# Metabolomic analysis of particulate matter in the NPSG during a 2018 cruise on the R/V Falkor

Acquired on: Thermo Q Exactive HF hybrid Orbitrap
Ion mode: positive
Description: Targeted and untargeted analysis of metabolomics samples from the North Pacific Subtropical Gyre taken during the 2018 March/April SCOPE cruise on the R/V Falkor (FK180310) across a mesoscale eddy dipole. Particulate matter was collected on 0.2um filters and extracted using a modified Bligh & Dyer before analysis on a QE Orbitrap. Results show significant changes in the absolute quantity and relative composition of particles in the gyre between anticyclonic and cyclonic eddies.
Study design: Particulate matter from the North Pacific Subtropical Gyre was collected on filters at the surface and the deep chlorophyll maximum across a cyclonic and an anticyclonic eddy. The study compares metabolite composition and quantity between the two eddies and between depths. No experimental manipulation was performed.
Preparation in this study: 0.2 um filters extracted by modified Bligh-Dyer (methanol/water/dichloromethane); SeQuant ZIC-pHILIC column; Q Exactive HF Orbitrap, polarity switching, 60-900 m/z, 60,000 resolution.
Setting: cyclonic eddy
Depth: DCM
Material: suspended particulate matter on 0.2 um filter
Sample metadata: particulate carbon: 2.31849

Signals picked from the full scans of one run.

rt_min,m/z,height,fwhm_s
5.56,369.190,7.6e4,13
5.56,258.170,7.4e4,30
5.56,394.208,7.1e4,136
5.56,172.133,6.2e4,10
5.56,281.138,6.1e4,17
5.56,165.988,6.0e4,12
5.56,172.116,5.7e4,15
5.58,225.112,2.4e5,470
5.58,257.139,1.8e5,477
5.58,255.123,1.7e5,455
5.58,95.025,1.6e5,488
5.58,151.123,1.5e5,452
5.58,197.154,1.4e5,281
5.58,250.129,1.4e5,338
5.58,96.089,7.7e4,290
5.58,247.167,6.9e4,77
5.58,420.223,6.8e4,56
5.58,243.159,6.5e4,172
5.58,253.105,6.5e4,156
5.58,108.081,6.4e4,19
5.58,385.184,5.9e4,58
5.58,274.129,5.8e4,5
5.58,492.281,5.3e4,8
5.59,107.086,2.5e5,485
5.59,368.228,1.8e5,276
5.59,267.159,1.6e5,423
5.59,329.158,1.4e5,337
5.59,315.181,1.2e5,349
5.59,313.164,1.2e5,360
5.59,112.084,1.1e5,381
5.59,207.138,9.8e4,420
5.59,253.180,9.6e4,384
5.59,331.176,9.0e4,282
5.59,466.266,7.9e4,143
5.59,325.164,7.7e4,337
5.59,237.112,7.7e4,40
5.59,317.160,7.6e4,266
5.59,226.108,7.3e4,195
5.59,385.222,6.7e4,16
5.59,248.186,6.4e4,7
5.59,184.097,6.4e4,8
5.61,177.091,1.1e5,430
5.61,84.064,1.0e5,365
5.61,94.546,7.5e4,23
5.61,406.207,7.4e4,19
5.61,362.181,7.1e4,87
5.61,231.159,5.6e4,7
5.61,230.175,5.1e4,10
5.62,198.113,5.9e4,7
5.64,352.197,1.8e5,290
5.64,366.213,1.5e5,284
5.64,271.116,1.1e5,349
5.64,292.139,9.8e4,424
5.64,209.043,9.7e4,17
5.64,93.041,5.3e4,8
5.64,69.071,5.2e4,8
5.65,234.134,2.7e5,431
5.65,215.164,1.7e5,398
5.65,211.097,1.2e5,393
5.65,151.148,1.0e5,448
5.65,300.181,9.1e4,27
5.65,143.107,7.3e4,176
5.65,153.102,6.5e4,41
5.65,240.143,6.2e4,43
5.65,321.211,6.1e4,52
5.67,118.123,2.3e5,18
5.67,269.138,1.6e5,436
5.67,299.149,1.3e5,422
5.67,126.104,8.1e4,4
5.67,140.107,6.1e4,7
5.67,212.136,6.0e4,6
5.67,129.055,5.0e4,9
5.68,105.070,2.5e5,276
5.68,110.072,2.2e5,179
5.68,149.096,1.8e5,454
5.68,253.144,1.8e5,432
5.68,269.175,1.5e5,298
5.68,285.132,1.3e5,380
5.68,283.116,1.3e5,301
5.68,341.158,1.2e5,348
5.68,113.071,1.1e5,12
5.68,367.094,1.0e5,24
5.68,432.260,9.9e4,146
5.68,336.326,9.4e4,133
5.68,295.190,8.7e4,274
5.68,70.066,8.5e4,87
5.68,462.270,8.5e4,36
5.68,139.087,8.4e4,25
5.68,313.997,7.8e4,253
5.68,161.133,7.6e4,39
5.68,295.153,7.6e4,38
5.68,309.170,7.5e4,11
5.68,322.223,7.5e4,108
5.68,218.103,7.0e4,106
5.68,142.123,6.8e4,11
5.68,494.296,6.6e4,20
5.68,345.190,6.6e4,6
5.68,359.169,6.6e4,9
5.68,393.231,5.8e4,6
5.70,229.144,2.2e5,437
5.70,170.089,1.2e5,464
5.70,327.180,1.0e5,337
5.70,396.223,9.2e4,374
5.70,64.017,7.5e4,14
5.70,344.207,7.3e4,78
5.70,118.182,7.1e4,16
5.72,117.756,1.6e5,14
5.72,118.419,1.4e5,18
5.72,241.155,1.1e5,439
5.72,297.132,9.2e4,273
5.72,388.233,8.6e4,233
5.72,228.160,8.3e4,397
5.72,289.165,8.0e4,123
5.72,62.073,7.0e4,10
5.72,110.105,6.8e4,11
5.72,406.207,6.7e4,6
5.72,452.250,6.7e4,99
5.73,244.155,1.7e5,471
5.73,364.197,1.6e5,284
5.73,376.197,1.0e5,374
5.73,275.149,9.7e4,438
5.73,235.133,7.8e4,56
5.73,183.113,7.8e4,35
5.73,355.174,7.5e4,43
5.73,359.206,7.4e4,12
5.73,101.080,7.1e4,86
5.73,369.228,6.6e4,10
5.73,374.254,6.4e4,15
5.73,406.280,6.3e4,16
5.73,227.320,5.5e4,13
5.75,123.103,2.2e5,17
5.75,176.140,1.6e5,14
5.75,311.148,8.0e4,351
5.75,313.201,5.4e4,5
5.76,87.094,2.1e5,23
5.76,299.186,7.4e4,305
5.76,184.097,7.2e4,125
5.76,369.190,6.8e4,17
5.76,315.301,6.7e4,7
5.78,117.992,5.8e4,9
5.78,147.984,5.7e4,14
5.79,126.105,1.2e5,11
5.79,222.149,9.0e4,80
5.79,106.066,7.1e4,162
5.79,313.127,6.7e4,36
5.79,186.944,5.3e4,23
5.81,237.160,6.2e4,7
5.81,398.239,5.8e4,10
5.81,244.191,5.8e4,53
5.82,111.045,2.4e5,497
5.82,343.174,1.1e5,276
5.82,86.097,9.8e4,29
5.82,332.170,9.5e4,328
5.82,259.118,9.4e4,327
5.82,394.208,8.5e4,34
5.82,365.236,8.4e4,7
5.82,278.196,6.8e4,12
5.82,166.046,6.4e4,32
5.82,102.056,5.8e4,30
5.84,276.145,2.4e5,471
5.84,147.117,1.1e5,458
5.84,191.107,1.0e5,449
5.84,196.134,9.7e4,434
5.84,340.197,8.1e4,87
5.84,358.223,7.8e4,79
5.84,155.054,7.2e4,12
5.84,402.249,7.2e4,44
5.84,339.180,5.7e4,14
5.84,236.150,5.7e4,9
5.84,291.144,4.8e4,10
5.86,327.142,8.4e4,331
5.86,226.144,8.0e4,259
5.86,93.041,6.4e4,19
5.89,269.088,8.7e4,18
5.89,319.195,7.1e4,36
5.89,221.154,7.0e4,13
5.89,385.184,6.8e4,15
5.89,64.017,5.6e4,7
5.90,101.108,5.9e4,15
5.90,363.221,5.6e4,6
5.90,383.206,5.3e4,21
5.92,84.045,5.1e4,20
5.92,397.184,4.8e4,8
5.93,291.070,1.4e5,24
5.93,147.081,6.2e4,144
5.93,71.050,5.9e4,36
5.95,221.117,8.4e4,468
5.95,259.154,6.8e4,13
5.95,281.138,6.7e4,43
5.95,362.254,6.7e4,10
5.95,149.060,6.6e4,145
5.95,83.086,5.5e4,34
5.95,230.175,5.4e4,7
5.95,274.129,4.9e4,5
5.96,222.134,5.9e4,15
5.96,385.222,5.1e4,10
5.96,198.113,4.7e4,8
5.98,315.301,6.1e4,37
5.98,130.050,6.0e4,9
5.98,110.105,5.4e4,17
